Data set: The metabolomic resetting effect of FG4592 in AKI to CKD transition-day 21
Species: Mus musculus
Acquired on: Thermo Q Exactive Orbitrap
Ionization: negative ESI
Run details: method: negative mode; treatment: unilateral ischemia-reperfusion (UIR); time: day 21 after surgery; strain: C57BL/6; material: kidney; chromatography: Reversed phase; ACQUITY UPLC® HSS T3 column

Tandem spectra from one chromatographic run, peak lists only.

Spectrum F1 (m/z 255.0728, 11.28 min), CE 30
      m/z INTENSITY
   94.979        86
   96.958        70
  209.066       100

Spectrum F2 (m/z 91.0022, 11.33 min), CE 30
      m/z INTENSITY
   58.009        95
   59.968       100

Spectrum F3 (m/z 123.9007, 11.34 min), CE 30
      m/z INTENSITY
   66.034        17
   68.997         3
   78.033         2
   79.956         4
   80.049         7
   81.033         2
   82.028         2
   94.028       100
   94.979         6
   95.013        14
   95.032         2
   96.044        22
   96.959         2
  122.024         6
  123.901        88

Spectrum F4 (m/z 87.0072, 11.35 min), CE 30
      m/z INTENSITY
   59.012        11
   65.884         2
   87.007       100

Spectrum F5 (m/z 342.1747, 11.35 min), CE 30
      m/z INTENSITY
  124.006       100
  136.006         5
  206.897         2

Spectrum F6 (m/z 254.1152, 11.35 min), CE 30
      m/z INTENSITY
   79.955         5
   96.959        93
   98.954         2
  122.975         5
  254.115       100

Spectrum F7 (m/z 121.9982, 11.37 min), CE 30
      m/z INTENSITY
   61.987        16
   65.997         9
   66.033         7
   94.028       100
   94.979         3
   95.012        19
   95.024         3
   95.032         3
  121.998        11

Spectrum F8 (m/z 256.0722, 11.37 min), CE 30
      m/z INTENSITY
   56.904         6
   92.968         6
   98.954       100
   98.962        14
  116.927        50
  136.011         7
  147.917         6

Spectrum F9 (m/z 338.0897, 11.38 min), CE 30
      m/z INTENSITY
   61.987        14
   96.959         4
  253.085         3
  253.112       100
  254.115         6

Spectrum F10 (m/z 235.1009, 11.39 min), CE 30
      m/z INTENSITY
   61.987         7
   96.959        43
  183.007         1
  191.061         1
  235.101       100

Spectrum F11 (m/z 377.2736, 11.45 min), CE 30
      m/z INTENSITY
   94.860       100
  110.974        93
  150.049        93
  230.282        90

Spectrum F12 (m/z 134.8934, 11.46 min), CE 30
      m/z INTENSITY
   92.024        10
   99.924         2
  107.035         1
  134.893       100
